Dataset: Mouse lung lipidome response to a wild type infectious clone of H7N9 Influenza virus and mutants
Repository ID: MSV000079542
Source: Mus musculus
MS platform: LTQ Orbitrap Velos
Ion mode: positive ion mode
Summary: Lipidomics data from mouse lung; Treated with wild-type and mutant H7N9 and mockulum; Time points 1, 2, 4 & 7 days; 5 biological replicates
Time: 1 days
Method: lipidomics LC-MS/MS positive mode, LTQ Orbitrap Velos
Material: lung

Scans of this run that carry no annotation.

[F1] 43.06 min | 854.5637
836.7050/8% 809.5413/5% 769.5817/7% 669.6007/10% 610.5520/22%
183.9599/100%

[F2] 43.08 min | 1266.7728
1248.9080/100% 1236.4087/53% 1230.7383/77% 1225.2201/38% 1221.3595/46%
1194.2650/52% 1125.9200/21% 1107.6539/56% 1049.4530/58% 1031.6387/21%
902.8242/75% 818.7290/26% 767.5099/39% 424.3940/29%

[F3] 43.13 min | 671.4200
654.6693/20% 653.6024/84% 652.6392/22% 626.5134/85% 625.8022/13%
615.3986/12% 613.4400/49% 612.4910/100% 611.4276/25% 608.5176/27%
595.3557/10% 573.5133/76% 551.6060/31% 195.0557/9%

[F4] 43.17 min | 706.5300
186.0006/10% 184.9837/23% 184.0135/100%

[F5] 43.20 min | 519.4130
502.3929/11% 501.5909/100% 500.5963/33% 474.4431/65% 473.3206/16%
463.4069/8% 461.4450/11% 459.4295/11% 456.3602/12% 445.3998/13%
417.5010/8% 393.3185/8% 387.2685/8% 281.1648/8%

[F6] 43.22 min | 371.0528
355.1596/20% 352.9315/31% 328.9856/100% 325.1551/4% 310.9710/9%
294.9836/14% 259.1426/26% 241.1266/8% 194.9518/27% 146.9785/7%
128.9733/8%

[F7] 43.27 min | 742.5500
725.5929/12% 724.5999/42% 697.4015/43% 683.5706/100% 682.6104/7%
666.4872/5% 663.4866/7% 661.7614/9% 655.5985/5% 645.5229/9%
611.3829/15% 601.6306/53% 433.4847/6% 184.0832/35%

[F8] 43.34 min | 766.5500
625.5168/8% 489.2567/7% 198.9731/54% 184.0722/100% 100.1116/5%

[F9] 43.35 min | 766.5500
749.6005/17% 748.6531/20% 703.7000/9% 693.5814/9% 643.5950/8%
625.5952/82% 613.5886/27% 549.5493/8% 511.2872/30% 437.2065/10%
403.3843/8% 375.3165/9% 198.8860/100% 183.9878/12%

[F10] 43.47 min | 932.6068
305.0001/4% 287.9924/15% 286.9889/100%

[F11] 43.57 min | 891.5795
874.7906/46% 873.7679/73% 873.0924/44% 845.9546/21% 843.4717/19%
833.1415/23% 828.5656/20% 799.5098/100% 793.2355/31% 706.6808/56%
635.4297/22% 631.6707/39% 628.6450/40% 219.2370/60%

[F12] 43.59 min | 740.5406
723.6091/8% 722.5201/26% 695.4246/100% 681.5048/8% 677.5763/8%
649.4308/9% 647.5790/21% 642.5215/5% 640.2922/5% 639.4230/16%
599.5494/15% 568.5556/9% 377.2523/9% 364.2169/7%

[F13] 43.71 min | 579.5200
561.5649/12% 505.5662/22% 323.3485/21% 322.3224/21% 321.3691/16%
267.2679/40% 266.3025/100% 265.2558/76% 248.2725/21% 247.2135/15%
241.2295/15% 240.2005/45% 239.1989/44% 135.0518/11%

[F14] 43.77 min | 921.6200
903.5674/16% 863.4426/7% 861.5782/11% 801.6702/34% 789.6938/17%
661.7422/8% 626.5173/85% 625.5215/100% 624.4402/34% 580.4061/10%
565.3954/8% 497.3465/7% 363.2309/11% 220.2424/11%

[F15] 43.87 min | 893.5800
875.7520/12% 845.5044/100% 837.6073/5% 835.4056/9% 834.6193/7%
833.4966/4% 805.8159/5% 801.7352/10% 783.6473/4% 708.7399/9%
651.8130/7% 633.6344/5% 611.4473/14% 605.6732/22%

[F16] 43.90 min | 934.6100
916.6536/12% 889.6614/6% 794.6506/9% 793.8503/4% 692.5972/12%
674.6522/21% 673.7420/5% 634.3991/4% 630.6809/4% 629.5706/100%
628.5586/41% 627.5814/24% 578.5663/5%

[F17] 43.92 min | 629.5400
343.2981/55% 342.2806/100% 341.2816/57% 270.1281/5% 269.1497/5%

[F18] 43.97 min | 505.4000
488.3051/42% 487.4107/100% 486.5212/8% 469.4649/18% 460.3667/100%
459.3561/38% 447.3521/26% 445.3532/16% 442.3307/19% 429.5160/11%
417.2094/12% 408.2286/8% 347.2643/18% 283.1696/14%

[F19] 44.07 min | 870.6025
852.8151/20% 812.6979/6% 810.6138/9% 807.4269/7% 772.5645/8%
685.6819/37% 653.6059/21% 651.6513/5% 627.7942/8% 610.6177/7%
605.6493/5% 586.2708/7% 577.5471/100% 266.0147/5%

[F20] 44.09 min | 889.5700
871.6390/14% 831.6195/5% 829.5911/9% 813.6177/8% 704.8010/9%
629.6010/100% 628.6107/29% 627.6403/14%

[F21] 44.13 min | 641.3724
633.1821/6% 624.4023/13% 623.5724/50% 622.6161/17% 609.5298/8%
596.5385/13% 595.5200/9% 581.5494/11% 578.5564/24% 577.7468/14%
560.4221/7% 542.5090/8% 450.3929/7% 194.9846/100%

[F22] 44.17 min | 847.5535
829.6453/47% 802.5675/16% 787.5669/14% 784.5846/14% 675.6635/28%
662.7292/100% 606.6499/17% 603.6042/27% 602.5963/13% 587.4949/13%
577.2090/13% 566.4175/19% 565.3893/18% 183.9999/14%

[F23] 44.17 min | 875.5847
855.0370/6% 793.4981/20% 783.5107/9% 577.4958/8% 363.1785/23%
362.1689/7% 346.1727/9% 307.1139/23% 260.1607/6% 219.1732/100%
217.1568/7% 209.1157/14% 195.0351/9% 184.0737/8%

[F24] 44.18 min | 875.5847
828.5861/6% 799.5120/62% 783.5507/15% 743.4459/14% 742.5254/5%
624.3887/100% 579.3995/6% 564.3601/17% 362.0952/7% 346.1274/6%
219.0428/16%

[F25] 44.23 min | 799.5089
363.1775/35% 307.1149/23% 234.1604/43% 222.1604/4% 219.1734/100%
219.1364/17% 206.1656/8% 191.1423/5% 184.0724/8% 178.0980/5%
163.1111/6%

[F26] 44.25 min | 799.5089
743.4583/100% 687.4634/18% 581.3733/66% 525.3279/20% 469.2205/5%
363.1564/23% 307.0936/8%

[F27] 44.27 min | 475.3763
419.3736/47% 339.2733/100% 335.2235/63% 321.2098/83% 317.1803/41%
307.2324/93% 303.1604/96% 289.0826/86% 169.0168/37% 154.9983/67%
141.0389/85% 113.0826/36% 99.0823/50% 85.0741/41%

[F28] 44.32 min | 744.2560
684.4780/6% 560.4948/9% 355.0672/6% 308.1167/14% 307.1146/34%
220.1765/7% 219.1731/14% 185.0759/7% 184.0723/100%

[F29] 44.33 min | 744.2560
688.5129/26% 687.4487/14% 685.6713/10% 684.6090/25% 681.2670/25%
667.1869/29% 526.3633/11% 525.3671/19% 445.1723/37% 429.1327/100%
371.1213/24% 355.1320/27% 307.1044/9% 184.0989/9%

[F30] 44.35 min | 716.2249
698.7545/6% 697.6710/5% 681.1539/54% 667.1130/79% 656.5100/5%
651.0428/8% 445.0894/46% 429.0507/100% 371.0452/30% 355.0118/30%
341.0034/5% 297.0991/10% 280.9449/10% 184.0714/17%
